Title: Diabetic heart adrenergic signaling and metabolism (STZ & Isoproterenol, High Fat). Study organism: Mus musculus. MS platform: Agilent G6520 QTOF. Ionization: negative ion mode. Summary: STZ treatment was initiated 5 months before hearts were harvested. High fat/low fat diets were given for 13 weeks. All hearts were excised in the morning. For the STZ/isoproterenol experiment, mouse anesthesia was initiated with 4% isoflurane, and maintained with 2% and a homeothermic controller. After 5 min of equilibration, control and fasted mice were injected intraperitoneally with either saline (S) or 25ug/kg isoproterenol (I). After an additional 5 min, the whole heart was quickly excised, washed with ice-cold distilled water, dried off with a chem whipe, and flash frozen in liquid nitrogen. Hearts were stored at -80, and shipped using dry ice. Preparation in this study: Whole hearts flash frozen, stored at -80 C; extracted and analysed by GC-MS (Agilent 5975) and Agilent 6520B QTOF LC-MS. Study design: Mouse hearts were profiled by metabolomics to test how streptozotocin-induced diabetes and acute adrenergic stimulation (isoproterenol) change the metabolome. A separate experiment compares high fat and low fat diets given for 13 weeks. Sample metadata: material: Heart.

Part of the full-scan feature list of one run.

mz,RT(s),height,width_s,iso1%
215.916,1198,7.5e2,14,-
448.274,1198,6.9e2,12,-
116.957,1199,1.3e3,5,-
337.897,1199,1.1e3,7,-
314.906,1199,1.0e3,25,-
278.154,1199,8.2e2,33,-
198.903,1199,7.3e2,24,-
259.923,1200,1.4e3,23,-
289.914,1200,1.4e3,10,-
297.825,1200,1.0e3,50,-
490.288,1200,9.1e2,9,-
462.273,1201,1.4e3,71,-
491.272,1201,8.5e2,15,-
299.819,1201,7.2e2,6,-
423.277,1202,1.4e3,191,-
311.905,1202,1.3e3,19,-
112.938,1202,1.0e3,10,-
289.050,1202,8.8e2,8,-
212.931,1202,6.9e2,21,-
581.368,1203,1.3e3,82,-
416.272,1204,1.0e3,51,-
442.868,1204,8.4e2,47,-
216.915,1204,8.3e2,34,-
318.887,1204,7.4e2,39,-
257.926,1205,1.5e3,64,-
367.891,1205,7.2e2,9,-
215.913,1205,6.8e2,23,-
505.277,1206,8.7e2,25,-
211.933,1206,7.4e2,29,-
465.251,1207,8.5e2,13,-
347.215,1207,7.7e2,8,-
488.285,1208,1.3e3,107,-
939.004,1208,7.3e2,7,-
503.278,1209,1.5e3,108,-
435.285,1209,1.5e3,99,-
270.903,1209,9.4e2,6,-
211.079,1209,8.8e2,45,-
230.917,1209,7.9e2,9,-
209.935,1210,1.5e3,82,-
338.899,1210,9.4e2,7,-
249.041,1210,8.7e2,16,-
283.262,1210,7.0e2,13,-
476.335,1211,1.1e3,88,-
504.302,1211,9.4e2,34,-
304.170,1211,7.2e2,19,-
517.284,1211,7.0e2,17,-
255.822,1211,6.9e2,21,-
260.919,1212,1.2e3,21,-
235.925,1212,1.1e3,59,-
475.303,1212,7.4e2,9,-
330.919,1213,9.7e2,28,-
365.228,1213,7.9e2,35,-
432.271,1213,6.8e2,6,-
418.236,1214,7.8e2,43,-
195.035,1214,6.9e2,9,-
253.021,1215,8.0e2,6,-
116.963,1219,1.5e3,24,-
607.380,1219,8.2e2,31,-
327.024,1219,7.8e2,16,-
278.154,1220,8.4e2,19,-
274.054,1220,8.3e2,9,-
337.900,1221,1.2e3,35,-
346.880,1221,8.7e2,25,-
346.059,1221,7.1e2,8,-
339.034,1222,9.4e2,31,-
212.931,1222,6.9e2,8,-
558.065,1223,8.5e2,40,-
177.040,1224,7.8e2,6,-
138.939,1225,9.6e2,97,-
603.962,1225,8.6e2,151,-
448.279,1225,8.1e2,9,-
313.909,1226,7.2e2,30,-
347.213,1226,7.0e2,42,-
416.268,1227,9.1e2,13,-
459.309,1228,8.9e2,62,-
473.278,1229,1.1e3,18,-
491.270,1229,9.6e2,16,-
259.922,1230,1.3e3,32,-
345.093,1230,1.0e3,42,-
195.910,1230,9.1e2,18,-
517.287,1230,7.1e2,8,-
465.257,1230,7.0e2,20,-
477.268,1231,9.1e2,9,-
270.909,1232,1.0e3,8,-
444.243,1232,9.2e2,5,-
274.052,1232,7.0e2,35,-
253.019,1233,7.3e2,13,-
59.016,1234,1.2e3,24,-
314.909,1234,1.0e3,22,-
397.866,1235,7.6e2,63,-
365.891,1236,9.5e2,20,-
364.239,1237,8.4e2,42,-
450.309,1238,9.8e2,42,-
504.297,1238,8.2e2,18,-
318.884,1238,7.0e2,18,-
440.873,1239,8.6e2,73,-
278.155,1239,7.5e2,9,-
215.917,1239,7.2e2,17,-
435.284,1240,1.2e3,26,-
146.031,1240,7.3e2,11,-
416.273,1241,9.4e2,20,-
249.039,1241,8.7e2,27,-
290.909,1243,1.1e3,14,-
150.044,1243,8.4e2,9,-
385.034,1244,1.4e3,13,-
466.029,1244,9.6e2,11,-
419.276,1244,7.6e2,10,-
422.009,1245,1.5e3,12,-
725.110,1246,1.6e3,9,-
441.996,1246,9.6e2,11,-
406.015,1246,8.2e2,13,-
400.006,1247,1.4e3,13,-
432.267,1247,7.9e2,21,-
276.932,1247,7.2e2,17,-
216.916,1248,7.3e2,49,-
490.290,1249,8.1e2,25,-
330.922,1250,9.1e2,36,-
270.903,1250,9.0e2,8,-
138.943,1250,7.3e2,11,-
491.262,1252,1.0e3,27,-
159.894,1252,7.6e2,12,-
448.271,1253,8.6e2,29,-
505.277,1253,8.4e2,47,-
444.241,1253,8.3e2,18,-
380.908,1253,8.1e2,13,-
173.077,1253,7.5e2,79,-
465.247,1253,7.4e2,13,-
283.264,1253,7.2e2,18,-
177.039,1254,8.1e2,12,-
197.904,1254,7.4e2,45,-
176.046,1255,1.5e3,34,-
365.889,1255,8.3e2,6,-
445.281,1255,6.8e2,7,-
435.285,1257,1.2e3,6,-
192.913,1257,1.1e3,15,-
313.906,1257,7.8e2,13,-
475.293,1258,9.3e2,14,-
314.905,1259,1.2e3,11,-
339.036,1260,7.9e2,24,-
177.037,1260,7.8e2,7,-
209.935,1261,1.4e3,75,-
270.900,1261,1.3e3,23,-
491.269,1261,9.0e2,8,-
116.962,1264,1.5e3,25,-
208.072,1264,8.3e2,12,-
215.915,1265,7.8e2,26,-
444.245,1265,7.4e2,21,-
276.931,1266,7.8e2,10,-
278.154,1266,7.3e2,89,-
318.885,1267,8.0e2,11,-
330.922,1268,9.7e2,20,-
174.062,1268,7.4e2,6,-
120.039,1268,7.1e2,88,-
477.271,1269,9.0e2,49,-
327.019,1269,7.9e2,12,-
462.275,1270,1.0e3,11,-
488.281,1270,9.6e2,14,-
176.978,1270,7.3e2,6,-
259.923,1271,1.4e3,34,-
515.285,1271,7.2e2,31,-
473.284,1272,1.0e3,15,-
247.046,1273,1.5e3,44,-
416.269,1273,1.0e3,58,-
450.315,1273,8.4e2,7,-
254.959,1274,6.9e2,25,-
260.919,1275,8.5e2,11,-
504.301,1275,8.1e2,49,-
397.869,1275,7.8e2,13,-
318.888,1275,7.8e2,25,-
299.820,1275,7.5e2,34,-
188.939,1276,7.1e2,39,-
491.270,1277,8.2e2,10,-
490.288,1277,7.8e2,24,-
967.002,1277,7.0e2,40,-
141.017,1277,6.8e2,70,-
270.896,1278,7.9e2,21,-
465.250,1278,7.1e2,27,-
176.924,1279,8.4e2,8,-
1122.031,1279,7.8e2,7,-
518.849,1279,7.1e2,24,-
352.859,1280,1.5e3,115,-
233.058,1280,1.4e3,5,-
501.264,1280,8.0e2,24,-
235.924,1281,9.6e2,43,-
313.910,1281,9.1e2,34,-
327.019,1281,7.7e2,15,-
290.905,1282,1.2e3,17,-
473.276,1282,9.8e2,10,-
230.919,1282,9.4e2,8,-
1005.013,1282,6.8e2,31,-
491.267,1284,9.1e2,22,-
314.907,1286,1.4e3,55,-
133.014,1286,1.2e3,4,-
290.910,1286,1.1e3,7,-
435.287,1286,1.1e3,13,-
276.929,1286,7.7e2,7,-
529.294,1286,7.2e2,46,-
408.283,1287,1.3e3,68,-
176.899,1287,1.2e3,10,-
259.924,1288,1.5e3,9,-
